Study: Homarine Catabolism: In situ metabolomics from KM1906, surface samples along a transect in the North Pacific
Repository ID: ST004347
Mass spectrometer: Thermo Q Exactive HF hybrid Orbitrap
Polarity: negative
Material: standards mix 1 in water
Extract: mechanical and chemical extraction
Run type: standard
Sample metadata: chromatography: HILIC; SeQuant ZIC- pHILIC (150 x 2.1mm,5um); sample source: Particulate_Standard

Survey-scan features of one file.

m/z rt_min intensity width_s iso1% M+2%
162.959 5.34 5.4e4 23 - -
61.001 5.36 2.8e5 10 - -
158.016 5.36 6.3e4 28 - -
93.044 5.36 5.8e4 11 - -
249.970 5.38 5.5e4 11 - -
192.911 5.38 5.2e4 8 - -
292.892 5.39 7.8e4 61 - -
339.200 5.41 1.3e5 106 - -
164.035 5.41 5.7e4 6 - -
212.235 5.42 7.5e4 16 - -
157.086 5.44 6.9e4 38 - -
232.924 5.45 2.3e5 77 - -
227.077 5.45 8.1e4 9 - -
210.931 5.45 7.5e4 27 - -
265.148 5.47 7.9e4 75 - -
74.990 5.47 6.1e4 13 - -
122.966 5.48 8.3e4 53 - -
208.934 5.50 1.6e5 68 - -
84.008 5.50 1.4e5 26 - -
185.154 5.50 6.4e4 22 - -
276.932 5.50 6.2e4 16 - -
292.192 5.53 8.0e4 37 - -
188.938 5.53 4.4e4 14 - -
310.902 5.56 1.0e5 71 - -
337.331 5.56 8.4e4 26 - -
72.008 5.57 5.3e4 10 - -
219.175 5.57 4.9e4 17 - -
112.984 5.59 6.5e4 26 - -
265.157 5.59 6.1e4 45 - -
300.980 5.59 5.6e4 7 - -
312.172 5.59 5.1e4 12 - -
61.027 5.59 5.0e4 10 - -
212.130 5.60 8.9e4 8 - -
165.040 5.60 5.5e4 26 - -
91.029 5.62 2.7e5 5 - -
82.029 5.62 1.9e5 7 - -
86.024 5.62 1.9e5 6 - -
68.013 5.62 1.8e5 7 - -
65.997 5.62 1.6e5 7 - -
82.040 5.62 1.6e5 12 - -
138.066 5.62 1.2e5 5 - -
114.019 5.62 8.9e4 17 - -
134.035 5.62 8.8e4 11 - -
227.075 5.62 8.4e4 47 - -
136.051 5.62 8.3e4 8 - -
81.045 5.62 8.0e4 7 - -
111.055 5.62 7.7e4 6 - -
148.051 5.62 6.4e4 11 - -
110.035 5.62 6.3e4 6 - -
111.019 5.62 6.2e4 35 - -
125.035 5.62 5.6e4 6 - -
257.239 5.62 5.4e4 16 - -
96.055 5.62 5.4e4 6 - -
107.035 5.64 2.5e5 8 - -
132.056 5.64 1.7e5 13 - -
65.013 5.64 1.3e5 15 - -
92.024 5.64 1.2e5 8 - -
170.996 5.64 9.8e4 19 - -
215.082 5.64 5.5e4 12 - -
122.071 5.64 4.4e4 7 - -
121.051 5.65 7.5e4 11 - -
253.217 5.65 6.4e4 39 - -
160.097 5.65 4.9e4 8 - -
123.984 5.67 4.4e4 11 - -
61.001 5.68 2.8e5 37 - -
100.039 5.68 6.2e4 55 - -
138.940 5.68 5.9e4 18 - -
257.925 5.68 5.1e4 16 - -
313.931 5.70 1.7e5 70 - -
227.057 5.71 6.0e4 26 - -
144.974 5.71 5.1e4 38 - -
156.943 5.71 4.9e4 32 - -
137.986 5.71 4.6e4 10 - -
120.056 5.73 1.2e5 18 - -
105.045 5.73 1.2e5 20 - -
157.051 5.73 8.2e4 14 - -
171.066 5.73 8.0e4 12 - -
283.630 5.73 5.7e4 48 - -
215.009 5.73 5.3e4 8 - -
320.011 5.74 1.1e5 50 - -
158.126 5.74 6.9e4 27 - -
414.875 5.74 4.6e4 10 - -
165.022 5.76 6.2e4 46 - -
103.039 5.76 5.9e4 33 - -
117.055 5.76 5.2e4 10 - -
233.924 5.76 5.1e4 5 - -
219.175 5.76 5.0e4 7 - -
249.970 5.77 5.3e4 19 - -
212.015 5.79 1.0e5 11 - -
286.912 5.79 6.6e4 60 - -
132.056 5.80 2.2e5 4 - -
82.029 5.80 8.5e4 8 - -
158.016 5.80 4.6e4 16 - -
74.024 5.80 4.5e4 19 - -
221.154 5.83 9.9e4 24 - -
227.078 5.83 7.2e4 15 - -
188.092 5.83 6.6e4 48 - -
125.899 5.83 4.6e4 5 - -
298.914 5.85 6.8e4 26 - -
216.124 5.86 9.2e4 40 - -
80.916 5.86 6.2e4 15 - -
114.935 5.88 3.2e5 73 - -
61.115 5.88 1.3e5 9 - -
277.145 5.90 4.8e4 13 - -
92.024 5.91 5.9e4 5 - -
172.134 5.93 7.3e4 38 - -
257.239 5.93 5.5e4 8 - -
215.009 5.93 5.5e4 8 - -
411.089 5.93 4.6e4 20 - -
160.097 5.94 5.9e4 16 - -
238.128 5.96 9.5e4 6 - -
129.018 5.96 4.3e4 8 - -
91.029 5.99 3.4e5 8 - -
82.040 5.99 2.7e5 5 - -
132.056 5.99 2.5e5 7 - -
65.013 5.99 1.7e5 10 - -
171.066 5.99 1.0e5 8 - -
105.045 5.99 9.7e4 8 - -
114.019 5.99 9.2e4 6 - -
173.081 5.99 8.1e4 21 - -
155.946 6.03 7.5e4 29 - -
326.188 6.05 6.4e4 42 - -
88.039 6.06 5.4e4 38 - -
93.044 6.06 4.8e4 16 - -
301.160 6.06 4.6e4 6 - -
233.924 6.08 5.1e4 6 - -
206.046 6.08 5.1e4 5 - -
164.035 6.08 4.4e4 8 - -
211.912 6.11 1.3e5 13 - -
212.235 6.11 9.3e4 16 - -
215.082 6.11 6.1e4 14 - -
61.017 6.12 2.4e5 11 - -
157.011 6.12 8.8e4 7 - -
165.040 6.12 6.6e4 7 - -
113.060 6.12 4.8e4 18 - -
337.331 6.14 6.4e4 7 - -
111.936 6.14 5.2e4 29 - -
61.001 6.15 2.9e5 23 - -
171.102 6.15 8.7e4 17 - -
61.017 6.17 1.5e5 12 - -
147.048 6.17 7.9e4 30 - -
150.066 6.17 6.9e4 6 - -
94.931 6.17 4.5e4 9 - -
204.087 6.19 4.5e4 9 - -
138.018 6.20 1.1e5 5 - -
257.925 6.20 5.3e4 10 - -
185.154 6.25 8.1e4 9 - -
249.970 6.25 6.0e4 7 - -
130.040 6.28 1.6e5 11 - -
105.045 6.28 1.4e5 18 - -
138.066 6.28 5.4e4 16 - -
72.008 6.28 5.1e4 9 - -
82.040 6.29 2.4e5 19 - -
112.998 6.29 9.9e4 6 - -
93.018 6.29 9.2e4 5 - -
290.001 6.29 7.4e4 19 - -
358.881 6.29 5.9e4 12 - -
107.049 6.29 4.9e4 9 - -
137.035 6.29 4.9e4 18 - -
210.059 6.32 3.7e5 31 - -
91.029 6.32 3.4e5 4 - -
132.056 6.32 3.1e5 11 - -
120.056 6.32 2.0e5 7 - -
134.035 6.32 1.7e5 6 - -
171.067 6.32 1.6e5 8 - -
121.051 6.32 1.4e5 6 - -
118.040 6.32 1.1e5 5 - -
81.045 6.32 1.1e5 10 - -
165.040 6.32 7.4e4 12 - -
99.019 6.32 5.9e4 9 - -
164.035 6.32 5.1e4 6 - -
283.630 6.35 6.9e4 41 - -
117.037 6.37 1.2e5 12 - -
215.082 6.37 7.7e4 7 - -
211.911 6.37 7.2e4 7 - -
158.016 6.38 7.1e4 17 - -
61.036 6.38 6.0e4 6 - -
61.115 6.40 1.6e5 22 - -
211.278 6.40 1.6e5 19 - -
138.018 6.42 1.5e5 13 - -
61.017 6.43 1.7e5 11 - -
212.236 6.43 7.7e4 8 - -
134.972 6.43 6.0e4 105 - -
123.997 6.43 4.7e4 10 - -
99.044 6.45 5.3e4 21 - -
101.023 6.46 8.3e4 15 - -
337.330 6.46 7.6e4 13 - -
239.987 6.48 1.1e5 31 - -
63.961 6.48 7.2e4 118 - -
143.070 6.51 7.0e4 62 - -
276.931 6.51 5.0e4 9 - -
125.899 6.51 4.9e4 18 - -
333.009 6.52 2.3e5 22 - -
254.935 6.52 7.1e4 22 - -
95.024 6.52 6.4e4 12 - -
158.126 6.52 5.7e4 4 - -
311.027 6.54 1.6e5 26 - -
176.991 6.54 1.6e5 19 - -
152.034 6.54 5.8e4 7 - -
124.004 6.54 5.8e4 25 - -
